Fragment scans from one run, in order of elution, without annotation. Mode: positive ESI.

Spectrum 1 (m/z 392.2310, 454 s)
95.0506	6
105.0729	10
151.0855	10
162.1334	7
191.0581	7
202.0426	13
209.0442	7
213.0927	7
223.9742	7
240.1086	8
243.1359	7
250.1239	7
252.8830	6
265.1073	8
273.1874	7
273.9036	12
294.0615	7
303.1397	7
310.1713	45
310.1859	100
310.2128	10
311.1854	26
312.0329	7
331.1828	7
331.3015	12
335.1832	7
336.1392	7
336.1530	18
351.1594	73
351.1890	12
352.1468	11
352.1621	38
352.1776	19
353.0584	7
375.1727	7
375.2967	7

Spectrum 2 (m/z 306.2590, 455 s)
83.0851	8
100.1117	10
125.1090	100
126.1137	7
142.1294	4
142.1362	6
207.1890	4
224.2141	50
225.2176	4

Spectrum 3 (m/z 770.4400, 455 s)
89.0410	1
106.0623	1
116.0502	4
134.0622	52
135.0634	4
152.0719	74
153.0747	5
153.0839	1
173.1151	2
211.9966	1
224.1642	1
249.1892	1
266.1070	4
267.1680	2
277.2431	1
284.1089	2
339.6740	2
405.3218	1
451.3169	2
451.3379	2
542.3920	2
583.3683	3
601.3643	1
609.1970	1
619.3941	4
620.3779	1
620.4022	2
638.4050	3
639.4114	2
690.2976	1
706.3901	3
724.2306	1
735.4209	1
752.4368	3
753.4806	1
770.4481	100

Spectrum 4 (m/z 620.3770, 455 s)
100.1146	4
106.0622	4
134.0602	100
135.0616	10
147.1177	8
152.0699	75
153.0760	14
203.1126	5
216.1879	5
217.1739	5
223.1767	7
225.1631	4
242.8839	4
249.1836	6
255.0631	6
290.2198	4
299.1442	6
339.1263	6
376.2745	4
382.2654	8
416.2270	15
423.3261	6
433.3196	6
451.2668	5
459.2196	4
470.3424	4
504.4228	5
520.9064	4
549.3184	4
575.2653	6
581.1626	4
594.3361	11
602.3846	30
602.4363	5
603.1473	4
603.2991	12

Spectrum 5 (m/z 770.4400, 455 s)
99.0473	1
106.0684	1
134.0599	63
135.0606	3
152.0728	100
153.0724	5
153.0801	2
156.0986	1
159.1141	1
175.1447	1
179.0777	2
187.1528	2
203.1755	1
229.1313	3
283.1404	2
300.8594	1
358.8611	3
369.1233	1
405.9183	2
439.2555	2
451.3221	7
469.3497	3
471.3182	1
601.3600	2
601.3785	2
602.3731	3
619.3283	1
620.3840	5
638.4094	4
640.4244	2
707.9752	2
728.9708	1
734.4171	2
752.4341	1
753.3157	2
755.8753	1

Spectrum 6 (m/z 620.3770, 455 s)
100.1144	10
105.0398	6
116.0488	8
128.0642	11
133.0849	6
134.0636	100
143.0906	7
146.1064	7
152.0712	88
152.0807	39
153.0760	14
175.1552	6
183.1187	6
187.1093	10
187.1536	9
190.1698	9
206.1543	8
206.2058	7
249.1873	16
268.1845	13
281.1887	10
285.2219	11
292.1967	7
298.1581	7
353.1795	7
354.2109	8
357.1859	6
357.2169	10
424.1366	9
439.6612	6
464.0701	19
469.3380	11
582.3812	6
589.3259	11
602.3830	28
603.4047	11

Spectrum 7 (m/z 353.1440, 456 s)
80.0281	39
111.0803	10
122.0751	13
149.0952	10
155.0041	10
156.0587	9
169.0973	11
177.0897	10
185.1359	20
187.1246	16
193.0890	10
197.1316	12
215.1518	9
218.1589	15
219.0956	10
247.1643	10
248.8957	16
251.1321	14
251.1403	9
251.1572	28
265.1368	13
265.1487	11
266.1399	18
286.6825	10
293.2239	12
295.0717	11
307.1948	16
308.1339	20
313.0894	9
313.1815	65
313.2461	17
317.1586	10
318.1951	12
324.6581	19
335.2112	16
338.1554	100

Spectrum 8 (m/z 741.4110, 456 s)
115.0380	3
176.1590	3
203.1478	3
205.1580	3
209.1409	3
223.1643	7
231.1480	4
233.1203	3
273.1652	4
279.1645	4
405.3218	6
411.3078	3
431.3060	3
433.3049	5
434.3151	7
451.3255	16
469.3283	16
470.3528	9
487.3237	4
504.3131	3
509.3410	3
541.3475	3
572.2288	3
573.3576	6
573.3818	9
584.3710	3
601.3730	100
602.3600	9
602.3966	9
619.3905	43
620.3732	8
620.4028	8
662.6199	4
706.4173	3
723.4093	5
724.4243	7

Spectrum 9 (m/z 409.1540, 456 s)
123.1245	5
135.1133	4
142.0757	8
143.0858	7
151.0090	12
153.0991	10
157.0995	7
174.0471	6
182.1653	7
187.0893	11
199.1175	4
203.1497	4
207.1011	22
211.1545	5
239.1385	6
252.1664	6
273.1250	11
299.1667	4
307.0938	7
319.1819	4
323.2391	5
333.1934	5
342.0398	5
349.0791	6
367.3383	6
368.1724	21
369.1620	19
369.1913	4
373.1980	100
373.2101	27
374.1979	14
374.2096	22
380.3730	5
391.2441	5
391.2781	5
392.2767	5

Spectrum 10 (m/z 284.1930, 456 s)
81.0733	10
83.0924	19
95.0846	16
98.0949	9
100.1128	18
105.0752	9
107.0856	38
111.0918	17
115.0568	13
120.0456	11
121.1003	21
124.1111	68
124.1219	27
124.1278	17
131.0918	8
135.0824	9
138.0958	19
149.1414	9
152.1069	100
166.0911	8
174.8721	13
184.1080	8
184.1580	8
185.1283	8
189.1587	10
200.1524	56
202.9408	8
207.1196	13
215.1642	11
216.0943	8
241.1580	11
243.1995	8
247.9146	9
266.1967	10
266.9977	8
267.2117	8

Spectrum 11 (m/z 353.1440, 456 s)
100.1127	8
109.0658	20
110.0339	11
110.0408	8
115.0517	8
133.1051	9
145.1051	8
147.0498	7
149.0902	8
149.1378	9
163.1510	9
174.0206	8
179.0639	14
195.1855	11
209.1353	10
222.1797	8
251.1202	31
254.8850	18
259.2224	10
267.1239	11
281.1764	9
284.1474	16
293.1348	10
293.2312	8
308.1263	15
313.1447	15
313.1739	31
313.1859	17
313.1984	11
317.1707	9
318.1799	8
335.1562	8
335.1690	10
338.1502	100
338.1687	27
339.1552	8

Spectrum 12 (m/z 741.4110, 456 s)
119.0924	3
157.1089	4
171.1283	3
203.1560	4
205.1615	3
207.1730	3
207.1809	5
223.1625	4
231.1289	4
231.1491	5
355.2117	4
357.2628	3
393.2784	6
393.3003	3
409.3138	3
415.3067	5
421.3107	6
423.2805	3
433.3087	11
434.3168	7
440.3412	5
451.3221	15
452.3333	3
457.1940	4
469.3295	11
470.3334	4
601.3744	100
602.3658	16
602.3864	24
619.3874	59
620.3793	15
620.3962	13
620.4230	4
723.3990	3
723.4213	5
724.4416	3

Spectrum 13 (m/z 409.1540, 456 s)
95.0865	2
97.9615	2
107.0457	2
121.0646	2
123.0896	8
131.0889	2
134.1033	2
139.1117	2
143.0023	3
161.0987	2
183.0655	3
187.0909	5
201.1143	2
205.0479	2
207.1003	8
209.0820	6
210.1404	2
232.1735	4
233.1548	6
237.1059	2
249.2198	3
250.0795	3
259.1695	3
260.0738	2
264.1066	3
266.9921	2
293.1551	3
303.2116	2
325.1389	2
327.0452	3
369.1640	9
373.2018	100
374.1922	6
374.2151	11
391.2991	4
392.3018	3

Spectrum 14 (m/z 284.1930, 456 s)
55.0539	32
79.0580	66
82.0637	37
83.0911	49
91.0556	69
92.0598	22
98.0975	34
100.1098	63
107.0893	81
124.1144	87
125.0989	27
135.1175	20
135.1262	33
137.0629	31
152.1022	100
152.1134	67
153.1060	36
155.0852	24
159.0279	28
161.0054	24
161.9167	32
196.0854	28
205.1635	21
208.1088	23
215.1060	22
215.1200	24
215.1735	24
224.2035	34
228.1336	22
249.1617	23
252.2035	24
257.1309	30
267.1395	25
267.1568	25
267.1964	34
270.1622	57

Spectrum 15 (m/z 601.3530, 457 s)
89.0610	28
127.0776	34
133.0621	28
139.0366	36
139.0752	31
141.0969	31
175.1518	58
187.1640	29
219.0909	28
221.1891	28
231.1469	40
232.1463	46
247.1730	29
261.1579	34
283.1213	28
307.1552	31
328.1747	31
350.1346	46
369.1391	39
382.1948	100
399.2221	52
446.2454	29
456.7665	33
469.3438	71
518.3001	33
533.3143	55
537.1937	37
543.3345	64
548.3298	40
571.2812	85
572.3033	44
584.2435	53
584.2736	36
589.8172	45
592.3203	30
592.8168	67

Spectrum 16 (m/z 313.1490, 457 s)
113.0454	40
123.0422	75
132.0910	35
142.1618	58
149.0980	49
154.0392	85
158.0103	51
160.1195	34
169.0980	40
172.1162	37
173.1354	42
174.1443	35
178.0858	32
180.1021	54
185.0997	37
187.0762	66
189.0583	40
196.9898	35
210.1396	37
215.0732	38
215.0966	40
223.1040	35
224.0846	45
225.0866	40
230.8646	37
231.9240	43
233.1228	43
240.1598	48
242.1929	48
243.1452	46
244.0781	57
252.1784	46
254.2766	35
256.1401	37
272.1628	100
296.3365	78

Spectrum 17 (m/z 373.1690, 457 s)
91.0549	35
101.0599	23
105.0697	31
116.0750	34
132.0903	40
142.0827	49
169.0510	21
173.0959	23
197.1393	21
233.1053	47
233.1254	74
233.1326	28
233.1479	30
239.0620	36
263.9937	35
265.1612	21
286.0974	38
290.8349	46
297.1878	28
300.0689	27
305.2307	21
312.3307	60
314.1327	21
327.1712	21
327.2050	85
328.1984	46
329.2119	37
332.1738	31
333.1091	40
337.1199	24
337.2138	29
338.2538	28
343.1860	24
355.1854	100
355.2107	21
355.2674	21

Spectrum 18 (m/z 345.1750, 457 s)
79.0530	40
91.0579	55
95.0857	43
133.1017	36
137.0978	38
139.0002	34
147.1141	34
153.0665	45
171.1138	36
173.0947	47
174.0916	76
186.0137	40
186.1313	47
191.0170	34
201.0841	34
203.0881	100
204.1020	41
230.1005	34
235.0936	36
235.1256	48
239.0855	34
243.1033	88
245.1948	40
247.1015	67
247.1505	36
253.1588	52
254.2607	48
264.0385	41
264.0633	48
269.0915	41
270.1532	59
274.1387	41
286.1532	52
302.1772	45
302.7961	48
314.0766	43

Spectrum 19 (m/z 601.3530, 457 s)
81.0664	30
138.0718	33
140.0722	33
166.0370	30
169.1364	35
194.0918	32
208.0713	41
240.0952	100
250.1024	33
253.2040	33
302.9184	39
311.1607	32
315.2215	30
322.1458	34
349.1842	43
349.2029	34
366.2039	42
390.1769	30
399.7188	54
428.6812	47
439.3194	57
440.2451	63
453.2683	38
458.2504	30
458.9418	32
469.2218	44
473.1241	30
478.1801	42
485.0964	33
540.7247	32
551.2953	43
561.0814	47
564.1678	39
572.2983	73
584.9479	33
592.8380	73

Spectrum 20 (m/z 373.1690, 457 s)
91.0523	22
109.0634	21
109.0992	27
121.0951	26
121.1055	23
126.9707	20
132.0432	22
139.0750	27
163.1437	21
166.1505	27
167.0364	21
168.1027	26
177.1131	30
188.1068	24
191.1774	21
199.1463	22
213.0891	24
217.0999	22
219.1474	31
221.0477	35
231.0746	37
233.1005	26
253.1570	21
302.0069	32
305.1128	22
327.1866	46
327.1981	100
332.2273	25
332.2452	25
333.1640	25
333.2023	40
337.1661	48
340.2049	46
351.6931	24
356.1849	30
371.4429	24

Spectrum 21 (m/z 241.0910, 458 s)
67.0548	23
81.0739	42
91.0518	72
92.0537	37
95.0855	34
105.0713	65
107.0887	39
109.0981	32
113.0579	22
115.0581	44
128.0600	85
143.0840	81
149.1343	27
153.0769	36
156.0942	81
158.1075	25
159.0269	58
163.0278	29
164.0310	23
165.0805	21
166.0841	21
167.0793	63
171.0839	43
171.1031	53
172.0661	20
185.1325	56
191.1785	71
197.0911	23
199.1351	55
200.0661	44
200.1180	21
212.0434	32
213.1332	65
225.0491	41
226.0628	53
227.0775	100

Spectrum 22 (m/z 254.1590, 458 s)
81.0713	28
82.9869	43
93.0666	56
94.0658	33
94.0742	27
95.0497	25
107.1157	27
109.0311	33
121.1072	44
124.0238	30
130.1652	26
133.0980	25
142.0757	40
156.1055	40
163.1491	36
165.0858	42
171.1060	52
185.1240	32
185.1338	26
195.0781	28
196.1077	57
204.1848	43
208.1194	38
210.1204	27
210.1349	76
211.1338	70
213.0685	38
219.0493	25
224.1083	25
224.1463	100
225.1476	70
226.1642	90
233.9980	26
238.0770	41
238.0836	97
239.1416	48

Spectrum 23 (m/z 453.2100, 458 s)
133.0915	9
133.1006	9
142.0494	9
167.0730	11
189.1314	15
229.1100	9
231.1359	16
236.1793	13
238.0754	13
245.1629	13
247.1300	10
252.1767	9
270.1201	9
271.1455	23
281.1436	15
282.1729	12
295.2123	12
301.2393	11
346.1073	15
355.2137	9
359.2305	24
367.1978	9
378.3894	10
394.2166	15
397.1792	10
409.2228	9
409.2466	100
409.2617	62
410.2400	21
410.2558	48
411.1671	17
413.0008	16
413.1432	16
413.1978	13
435.2838	17
435.3287	9

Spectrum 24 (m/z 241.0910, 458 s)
77.0400	27
81.0671	25
91.0523	54
92.0504	34
93.0692	56
95.0820	17
104.0591	23
105.0672	20
107.0863	30
109.0924	32
109.0997	21
117.0700	20
121.0987	33
131.0884	17
141.9802	20
154.0757	22
159.0266	21
164.0439	22
167.0742	64
168.0575	55
169.1056	48
171.1064	35
181.0967	37
182.0953	19
185.1369	30
186.0911	50
186.1000	22
195.1172	36
208.0571	18
216.1922	24
223.1510	21
224.1412	22
226.0639	24
227.0796	43
235.0861	24
241.0879	100

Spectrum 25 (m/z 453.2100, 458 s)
83.0948	16
121.1020	10
139.1182	11
165.1301	10
177.1658	14
201.1694	10
207.1376	17
209.0963	10
258.1873	13
260.1687	15
265.1496	23
271.1314	12
293.1189	15
296.1079	10
301.1082	15
340.2272	25
343.1167	13
354.3083	10
364.6989	16
367.1886	38
367.2055	19
369.0405	12
371.2173	12
371.2654	29
393.2059	13
395.1988	11
409.2265	17
409.2505	100
410.2434	13
410.2578	35
413.2722	10
418.2548	17
435.1243	11
435.3281	15
436.1785	10
436.2441	23

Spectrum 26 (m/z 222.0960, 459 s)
81.0719	3
91.0465	3
91.0545	5
93.9755	3
96.9762	3
97.9670	3
109.1005	7
110.0628	3
110.9773	4
119.0172	3
120.0541	3
122.9460	3
125.0255	3
135.0808	3
139.0369	3
140.0496	3
145.1109	6
152.1138	4
153.0204	4
163.0072	5
163.1160	4
166.0842	3
180.0814	5
180.0909	4
191.0664	3
192.0810	9
194.1076	5
195.1100	5
206.0896	5
206.0960	10
207.1043	100
207.1140	21
208.0974	10
208.1086	14
208.1187	3
220.1806	7

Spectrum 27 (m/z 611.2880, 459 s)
157.0854	13
173.1033	15
174.0359	18
211.0912	13
254.1169	17
317.0732	13
330.2354	11
333.2065	15
333.9669	14
357.2090	20
362.2727	17
390.6951	13
401.9782	15
405.1225	12
423.2011	66
424.1986	22
437.2166	100
441.7508	20
442.2015	11
450.2628	12
451.2003	21
458.1818	11
478.2042	13
495.1828	19
522.7834	33
525.1110	24
531.1255	27
566.2782	20
570.2526	11
570.2744	14
571.2642	24
575.2078	13
577.6447	14
593.1439	34
600.8608	15

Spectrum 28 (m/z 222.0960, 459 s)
67.0534	2
69.0787	8
93.0205	2
96.9739	3
97.0619	2
99.9387	2
107.0739	2
107.0900	3
121.1024	2
126.1046	4
131.0870	2
135.0459	4
135.1019	2
149.0616	2
150.8788	2
163.0669	3
165.0230	2
176.0661	2
179.0716	4
180.0768	3
180.0837	5
180.0937	2
180.1750	3
191.0742	2
193.0802	3
194.0914	4
205.0851	2
205.0951	3
205.1277	2
205.1658	2
206.0964	18
207.1041	100
208.0867	2
208.1039	5
208.1179	17
220.1181	5

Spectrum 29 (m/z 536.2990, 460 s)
105.0703	6
113.0655	5
113.0727	5
140.0767	9
142.0835	5
195.0814	11
227.1046	9
252.2616	7
289.1073	7
292.1737	15
292.1915	100
321.1636	5
324.2281	5
327.1603	9
348.2134	30
349.2180	7
350.1754	7
380.1576	5
395.2246	13
403.2095	7
403.2440	5
407.1962	5
410.1826	5
410.2062	5
414.0736	8
419.2348	5
420.2237	6
421.2770	5
446.3142	7
475.1322	6
491.2000	5
497.3013	5
507.7512	6
518.2554	6
518.3210	6
520.2855	11

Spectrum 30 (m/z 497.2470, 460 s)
107.0457	58
134.0571	36
146.1056	39
152.1066	42
152.1169	64
163.1429	44
169.1426	39
171.0912	41
173.0229	46
191.1373	56
207.0516	39
211.0770	41
219.2074	98
221.1262	100
235.0574	56
251.1216	41
259.0500	36
268.2328	49
273.1097	46
277.1459	41
297.1610	36
311.1271	36
311.1438	69
318.1689	39
325.1308	66
352.1245	63
381.1593	49
393.2114	80
415.2049	46
433.2478	46
443.3157	41
452.3237	53
455.2471	58
457.1087	44
479.3156	46
480.3904	39

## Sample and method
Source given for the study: cover crops
Preparation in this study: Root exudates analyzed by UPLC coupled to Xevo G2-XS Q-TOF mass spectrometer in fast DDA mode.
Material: root exudate
Dataset: CoverCrop RootExudates LCMS/MS DDA
Tags: cover crops
MassIVE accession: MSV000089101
